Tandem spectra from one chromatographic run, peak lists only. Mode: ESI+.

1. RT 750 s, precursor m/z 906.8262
90.9772 45
158.9641 48
226.9516 100
294.9379 6
362.9259 23
430.9133 9

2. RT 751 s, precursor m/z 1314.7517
90.9772 16
158.9642 29
226.9262 4
226.9516 100
303.3314 5
362.9262 31
430.9135 33
498.9030 9
566.8889 6
634.8673 4

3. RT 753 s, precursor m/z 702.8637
90.9771 67
158.9641 59
226.9515 100
362.9265 5

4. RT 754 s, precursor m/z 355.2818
64.9781 8
82.9453 7
90.9775 7
355.2829 100

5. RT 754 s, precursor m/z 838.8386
90.9771 48
158.9642 57
226.9515 100
294.9399 5
362.9266 18
430.9132 5

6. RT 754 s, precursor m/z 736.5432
57.0705 15
74.0970 100
90.9772 18
113.1159 5
158.9643 15
226.9521 25
303.3354 16
495.2638 11
705.8204 9

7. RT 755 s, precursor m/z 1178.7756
90.9772 26
158.9642 34
226.9516 100
294.9384 7
362.9262 32
430.9141 30
498.9013 8
566.8848 4

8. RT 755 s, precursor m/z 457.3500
88.8680 5
146.0821 5
148.9598 5
184.8891 6
252.9685 6
303.3261 18
414.0438 6
457.3481 100

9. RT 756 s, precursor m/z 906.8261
90.9771 45
158.9642 48
226.9516 100
294.9395 5
362.9262 21
430.9149 8

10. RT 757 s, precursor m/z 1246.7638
90.9772 24
158.9643 33
217.7987 6
226.9516 100
294.9402 5
362.9259 27
430.9138 35
498.9017 9
566.8859 7

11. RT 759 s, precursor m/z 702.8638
90.9771 72
158.9641 65
226.9515 100
362.9256 5

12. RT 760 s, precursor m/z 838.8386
90.9772 48
158.9642 48
226.9516 100
294.9390 6
362.9263 17
430.9144 5

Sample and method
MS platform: Q Exactive HF
Preparation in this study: Natural product standards at 5 ug/mL; DDA LC-MS/MS on Q Exactive HF with stepped normalized collision energy 20-30-40.
Material: natural product standards
Dose: 5 ug/mL
Method: DDA, stepped NCE 20-30-40, Q Exactive HF
Run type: standard
Title: CMFI Mass Spec Seminar Test Data
Repository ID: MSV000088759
